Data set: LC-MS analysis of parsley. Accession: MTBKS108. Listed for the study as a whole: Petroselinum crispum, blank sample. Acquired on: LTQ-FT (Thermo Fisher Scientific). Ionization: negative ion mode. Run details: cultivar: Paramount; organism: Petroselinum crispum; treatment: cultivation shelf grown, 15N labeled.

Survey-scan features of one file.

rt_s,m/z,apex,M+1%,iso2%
1492,715.2432,1.5e4,-,-
1492,253.0928,1.4e4,-,-
1492,520.7148,1.4e4,-,-
1492,385.1208,1.4e4,-,-
1492,1105.5088,1.4e4,-,-
1492,345.4787,1.3e4,-,-
1492,1343.9121,1.2e4,-,-
1492,502.5141,1.2e4,-,-
1492,966.1280,1.2e4,-,-
1492,480.4963,1.2e4,-,-
1492,487.1932,1.2e4,-,-
1492,450.5062,1.1e4,-,-
1495,457.1562,6.6e4,20,-
1495,375.1064,6.0e4,18,35
1495,732.1776,6.0e4,31,11
1495,403.1225,5.7e4,14,-
1495,1247.4816,4.7e4,98,-
1495,429.1251,4.2e4,15,-
1495,843.1055,3.7e4,-,-
1495,517.7222,3.4e4,-,-
1495,562.9543,3.2e4,-,-
1495,964.8346,3.2e4,-,-
1495,750.2096,3.2e4,-,-
1495,614.7419,3.0e4,-,-
1495,516.9795,2.9e4,-,-
1495,562.0762,2.9e4,-,-
1495,962.2582,2.7e4,-,-
1495,747.0990,2.7e4,-,-
1495,424.1461,2.7e4,18,-
1495,561.2008,2.7e4,-,-
1495,614.2007,2.5e4,-,-
1495,967.4248,2.3e4,-,-
1495,560.3282,2.3e4,-,-
1495,748.6509,2.3e4,-,-
1495,677.0229,2.1e4,-,-
1495,959.6956,2.1e4,-,-
1495,675.7533,2.1e4,-,-
1495,552.7831,2.1e4,-,-
1495,751.2416,2.1e4,-,-
1495,690.9747,2.0e4,-,-
1495,563.8352,2.0e4,-,-
1495,673.2284,1.9e4,-,-
1495,787.2508,1.8e4,-,-
1495,487.1670,1.8e4,-,-
1495,539.1254,1.8e4,34,-
1495,1072.3169,1.7e4,51,-
1495,518.4671,1.7e4,-,-
1495,703.2249,1.6e4,-,-
1495,846.0751,1.6e4,-,-
1495,1354.0100,1.6e4,-,-
1495,479.8565,1.5e4,-,-
1495,615.7925,1.4e4,-,-
1495,368.5245,1.4e4,-,-
1495,482.1034,1.4e4,-,-
1495,483.7214,1.4e4,64,-
1495,345.4890,1.3e4,-,-
1495,1043.3628,1.3e4,-,-
1495,789.6820,1.3e4,-,-
1495,845.0821,1.3e4,-,-
1495,502.5270,1.3e4,-,-
1495,518.0944,1.3e4,-,-
1495,1261.4529,1.2e4,114,-
1495,559.4580,1.2e4,-,-
1495,1348.9406,1.2e4,-,-
1495,561.6382,1.1e4,-,-
1495,1107.4457,1.1e4,-,-
1495,674.4887,1.1e4,-,-
1497,469.0965,2.9e4,-,-
1497,545.2089,2.2e4,-,-
1497,437.1064,1.7e4,-,-
1497,613.6951,1.5e4,-,-
1497,671.9729,1.2e4,-,-
1497,1068.3891,1.2e4,-,-
1497,427.1455,1.2e4,-,-
1497,227.0773,1.2e4,-,-
1497,453.1223,1.2e4,-,-
1499,571.1472,4.0e4,29,-
1499,661.1834,3.0e4,24,-
1501,482.0823,1.2e4,-,-
1504,635.2405,4.4e4,27,-
1506,737.2714,4.9e4,31,9
1506,627.2064,1.2e4,25,-
1512,295.1033,2.1e4,13,-
1517,547.1878,6.4e4,23,4
1520,795.2770,1.5e4,31,7
1525,427.2492,1.7e4,22,-
1527,383.1242,2.1e4,17,-
1538,421.0937,5.2e4,14,4
1538,253.0929,1.2e4,-,-
1545,567.1041,1.2e4,-,-
1557,339.1295,5.3e4,12,-
1557,482.0821,3.3e4,-,-
1562,609.1519,4.5e4,22,4
1565,369.0956,3.7e4,20,-
1565,537.1459,2.5e4,20,-
1565,469.1197,1.5e4,18,-
1565,425.1298,1.5e4,20,-
1567,295.1032,2.8e4,10,-
1574,795.2767,2.3e4,36,-
1574,551.1337,1.2e4,25,-
1576,875.2667,2.3e4,37,15
1583,429.1611,1.2e4,22,-
1593,237.0439,2.0e4,-,-
1596,517.1771,3.1e4,20,4
1601,349.0727,1.4e4,13,-
1601,267.1085,1.2e4,13,-
1604,481.0504,2.1e4,20,9
1614,535.1665,2.3e4,20,-
1617,461.1297,4.8e4,16,3
1619,609.1518,6.1e4,19,-
1619,369.0955,5.5e4,15,2
1619,429.1611,2.4e4,16,-
1619,441.1610,1.2e4,21,-
1622,537.1458,3.4e4,22,-
1627,237.0438,1.4e4,9,-
1630,457.1560,2.0e4,19,-
1630,693.1908,1.8e4,29,-
1632,411.1506,3.6e4,16,-
1632,517.1772,3.2e4,20,-
1632,911.2886,1.7e4,46,14
1632,539.0690,1.3e4,17,-
1635,253.0929,1.3e4,9,-
1637,749.2352,2.2e4,28,6
1640,587.1826,2.0e4,19,-
1650,449.1300,1.3e4,21,-
1652,425.1299,4.9e4,14,3
1652,939.2470,2.3e4,40,11
1654,419.1196,1.3e4,-,-
1657,597.1132,1.5e4,21,-
1657,535.1667,1.4e4,24,-
1659,347.0983,5.8e4,19,-
1661,461.1301,5.1e4,19,-
1661,597.2037,3.2e4,23,-
1661,487.1669,2.7e4,22,-
1663,391.1190,1.1e4,-,-
1668,411.1507,2.5e4,-,-
1668,749.2359,1.4e4,-,-
1678,373.0444,2.2e4,15,-
1685,417.1380,4.3e4,16,-
1685,587.1829,3.3e4,34,-
1685,631.2457,1.4e4,-,-
1685,777.2127,1.4e4,24,-
1685,750.2107,1.3e4,-,-
1687,389.1220,5.0e4,15,44
1687,487.1668,3.9e4,24,-
1687,753.3035,3.6e4,27,-
1687,542.2091,2.2e4,24,-
1687,543.2425,2.1e4,-,-
1687,760.2092,2.0e4,31,-
1687,843.1054,1.9e4,-,-
1687,964.8362,1.8e4,-,-
1687,573.2402,1.8e4,33,-
1687,517.7210,1.7e4,-,-
1687,562.9553,1.6e4,-,-
1687,519.2145,1.6e4,29,-
1687,562.0762,1.6e4,-,-
1687,962.2567,1.6e4,-,-
1687,612.6511,1.5e4,-,-
1687,614.7437,1.5e4,-,-
1687,516.9774,1.4e4,-,-
1687,967.4292,1.4e4,-,-
1687,959.6911,1.4e4,-,-
1687,677.0260,1.3e4,-,-
1687,561.2007,1.2e4,-,-
1687,747.0965,1.2e4,-,-
1687,560.3262,1.2e4,-,-
1687,253.0929,1.1e4,-,-
1689,425.1300,3.1e4,22,-
1689,373.0445,2.0e4,-,-
1689,825.3240,1.8e4,38,-
1689,483.1123,1.5e4,16,-
1689,1120.6291,1.2e4,-,-
1689,1124.1284,1.2e4,-,-
1691,597.2037,2.4e4,27,-
1695,489.1249,1.6e4,25,-
1697,301.0927,2.0e4,15,-
1707,381.0496,2.5e4,15,-
1707,595.1880,1.2e4,26,-
1710,433.1351,3.4e4,17,-
1710,249.0979,3.4e4,-,-
1710,597.1131,1.3e4,19,-
1712,429.1614,2.7e4,16,-
1712,361.1140,2.2e4,16,-
1712,253.0929,1.2e4,-,-
1715,675.2484,4.0e4,25,91
1715,381.1532,3.1e4,16,22
1715,609.2037,2.7e4,23,-
1715,593.1725,1.4e4,24,-
1717,617.2840,3.7e4,32,5
1717,475.1670,1.9e4,17,-
1717,356.0835,1.8e4,11,-
1717,625.1390,1.6e4,21,-
1717,423.1274,1.4e4,13,52
1717,369.1947,1.2e4,21,-
1720,295.1034,4.0e4,14,-
1720,635.2042,2.0e4,28,16
1720,339.0933,1.9e4,12,-
1720,749.2723,1.5e4,29,-
1720,640.0943,1.5e4,15,-
1722,455.1769,2.4e4,-,-
1722,765.2672,2.1e4,27,-
1725,471.1718,4.3e4,18,-
1725,373.0445,1.8e4,14,-
1727,775.1430,3.6e4,29,12
1727,489.1249,1.6e4,22,-
1737,381.1532,4.3e4,17,-
1737,675.2481,3.1e4,29,-
1742,361.1140,3.7e4,13,-
1742,593.1723,1.8e4,20,-
1745,609.2037,3.5e4,28,4
1745,455.1771,2.1e4,22,-
1745,645.2249,1.3e4,30,-
1747,295.1034,3.7e4,-,-
1747,725.2274,2.3e4,30,-
1747,339.0934,1.5e4,-,-
1747,477.1382,1.3e4,-,-
1749,433.1352,4.0e4,17,-
1749,381.0497,2.9e4,14,-
1749,601.2118,1.3e4,20,-
1752,353.1452,1.7e4,16,-
1754,469.1562,2.6e4,19,-
1759,513.1822,6.6e4,20,-
1759,369.1944,1.5e4,20,-
1764,351.1295,1.3e4,13,-
1766,513.0917,3.7e4,19,6
1774,409.1713,2.7e4,16,-
1774,477.1378,1.8e4,19,-
1774,541.0846,1.6e4,16,-
1776,469.1561,3.0e4,21,-
1779,513.1823,6.7e4,17,2
1784,863.2458,5.5e4,34,11
1784,494.1150,2.5e4,-,-
1784,565.1408,2.3e4,25,-
1784,561.1589,1.6e4,25,-
1784,467.0961,1.2e4,-,-
1789,741.2453,1.2e4,34,-
1791,541.2135,1.4e4,20,-
1793,309.1189,1.6e4,11,-
1796,499.2161,1.9e4,18,-
1798,727.1930,2.9e4,33,8
1801,425.1300,1.2e4,21,-
1808,494.1150,3.4e4,-,-
1808,711.2349,3.2e4,31,8
1808,565.1409,2.4e4,26,-
1808,561.1589,1.9e4,26,-
1808,467.0961,1.6e4,20,34
1808,495.1122,1.2e4,22,-
1810,513.0918,3.1e4,18,-
1810,279.1085,2.6e4,14,-
1817,433.0985,4.6e4,15,-
1822,395.1921,1.4e4,15,-
1825,563.1250,5.1e4,22,4
1825,517.1560,1.9e4,22,-
1832,513.1823,3.4e4,22,-
1834,511.0761,1.7e4,20,-
1834,459.1274,1.5e4,22,-
1834,392.0834,1.4e4,22,-
1837,823.3078,5.0e4,38,-
1839,643.1878,1.4e4,32,-
1841,359.0984,1.8e4,21,-
1846,433.0987,3.6e4,23,-
1849,517.1561,1.5e4,32,-
1851,563.1252,2.9e4,22,-
1856,823.3080,6.8e4,34,10
1856,873.2875,1.6e4,32,-
1858,839.3400,1.7e4,30,-
1858,459.1274,1.6e4,24,-
1861,757.2762,2.3e4,40,-
1861,511.0761,1.5e4,-,-
1863,643.1876,1.9e4,30,-
1863,427.1819,1.1e4,19,-
1865,359.0982,3.0e4,13,-
1868,531.1353,1.9e4,26,5
1868,353.1136,1.8e4,14,-
1873,533.1508,5.9e4,21,3
1873,439.1455,1.2e4,17,-
1875,447.1142,4.3e4,16,-
1885,537.1458,2.1e4,20,-
1888,437.1298,1.7e4,15,-
1890,549.1460,1.9e4,25,-
1890,446.1384,1.4e4,-,-
1897,519.1353,2.2e4,23,-
1897,971.2734,1.7e4,39,11
1905,405.0496,1.9e4,15,-
1905,683.1127,1.2e4,26,-
1908,409.1198,1.8e4,-,-
1910,383.1015,2.7e4,13,-
1910,693.2238,1.6e4,24,-
1910,479.1376,1.5e4,26,-
1920,393.1764,4.8e4,18,-
1920,391.1608,2.3e4,18,-
1920,547.1303,2.1e4,25,-
1938,529.1562,1.7e4,27,-
1948,469.1924,1.6e4,-,-
1948,353.1136,1.2e4,-,-
1955,227.0772,1.1e4,-,-
1961,599.1979,2.0e4,25,-
1963,417.1090,5.1e4,13,-
1963,545.1545,4.0e4,23,6
1963,519.1717,2.6e4,26,6
1963,263.1135,1.5e4,-,-
1963,731.2605,1.3e4,39,-
1965,413.1663,1.6e4,-,-
1965,771.1982,1.4e4,34,-
1970,769.2400,5.2e4,30,6
1972,524.1257,2.7e4,29,-
1972,793.1222,2.6e4,33,9
1972,645.2608,1.9e4,30,-
1972,462.1333,1.5e4,-,-
1975,523.2032,2.0e4,25,6
1977,483.1719,3.7e4,20,-
1977,884.3442,1.8e4,56,-
1982,583.2030,1.9e4,29,-
1982,493.1925,1.6e4,18,-
1984,615.2139,4.0e4,27,5
1984,307.1033,2.4e4,13,-
1984,263.1136,2.2e4,7,-
1984,785.2114,1.8e4,28,-
1984,521.1511,1.6e4,17,-
1991,939.2388,1.7e4,42,18
1994,524.1257,3.1e4,29,-
1994,353.0512,2.2e4,12,-
1994,595.1515,1.1e4,21,-
1996,431.1558,3.5e4,17,-
1999,477.1612,4.9e4,19,-
1999,667.2088,2.1e4,30,7
1999,557.1721,2.0e4,19,-
2001,361.1502,2.2e4,11,-
2004,583.2030,2.1e4,32,-
2006,329.0878,2.4e4,21,-
2009,375.0931,1.9e4,16,-
2009,585.2186,1.4e4,34,-
2009,709.1829,1.2e4,34,-
2016,467.0500,5.6e4,15,6
2020,387.0931,6.8e4,16,-
2020,389.1088,5.0e4,15,-
2020,599.0922,4.9e4,24,6
2020,411.1604,3.9e4,22,-
2020,343.1033,3.8e4,17,-
2020,775.1933,3.4e4,39,-
2020,593.1774,3.0e4,31,-
2023,449.1664,1.9e4,18,-
2023,771.2016,1.6e4,29,-
2025,515.1042,2.0e4,20,-
2027,527.2346,4.1e4,23,-
2027,799.2095,2.1e4,37,-
2027,414.1041,1.2e4,28,-
2031,829.2435,1.9e4,46,-
2036,525.2191,1.3e4,23,15
2041,611.1616,6.7e4,30,-
2041,475.1457,3.8e4,31,-
2041,907.2360,2.3e4,42,-
2041,775.1940,1.6e4,-,-
2043,443.1922,6.3e4,24,-
2043,965.2776,6.2e4,43,13
2043,935.2436,4.2e4,45,10
2043,755.2614,3.0e4,28,-
2043,803.2023,1.7e4,35,-
2043,679.2088,1.5e4,35,-
2043,887.3029,1.5e4,-,-
2043,1039.2801,1.2e4,36,-
2045,833.2353,6.9e4,34,13
2045,831.2093,2.6e4,40,-
2045,889.3344,1.6e4,33,11
2048,503.1408,5.3e4,22,-
2048,599.0924,4.6e4,-,-
2048,903.2774,2.4e4,40,13
2048,457.1351,1.8e4,21,-
2048,873.2427,1.3e4,-,-
2050,965.3140,5.3e4,37,10
2050,731.2047,1.9e4,39,-
2050,935.2803,1.7e4,36,-
2052,863.2832,2.7e4,32,-
2052,579.1568,1.6e4,29,-
2052,649.2113,1.5e4,-,-
2052,614.1813,1.5e4,-,-
2052,513.2190,1.3e4,29,-
2057,653.2310,1.3e4,26,-
2059,430.1566,1.9e4,16,-
2059,497.2007,1.4e4,21,-
2059,571.2374,1.3e4,-,-
2061,393.1766,5.0e4,17,-
2061,613.1773,4.4e4,-,-
2061,520.1391,4.1e4,11,-
2061,887.3035,2.3e4,42,-
2063,582.1675,1.4e4,30,-
2063,937.2837,1.3e4,42,-
2065,463.1458,4.9e4,20,-
2068,695.2399,3.4e4,33,7
2068,727.2083,3.0e4,35,7
2068,285.0643,1.5e4,-,-
2070,299.0771,5.4e4,-,-
2070,329.0879,1.3e4,15,-
2070,449.2029,1.3e4,26,-
2073,717.2248,1.6e4,37,-
2077,525.1616,3.9e4,-,-
2077,503.1538,1.7e4,25,-
2077,963.2991,1.4e4,49,-
2084,405.0496,2.7e4,17,-
2084,493.1926,1.6e4,23,-
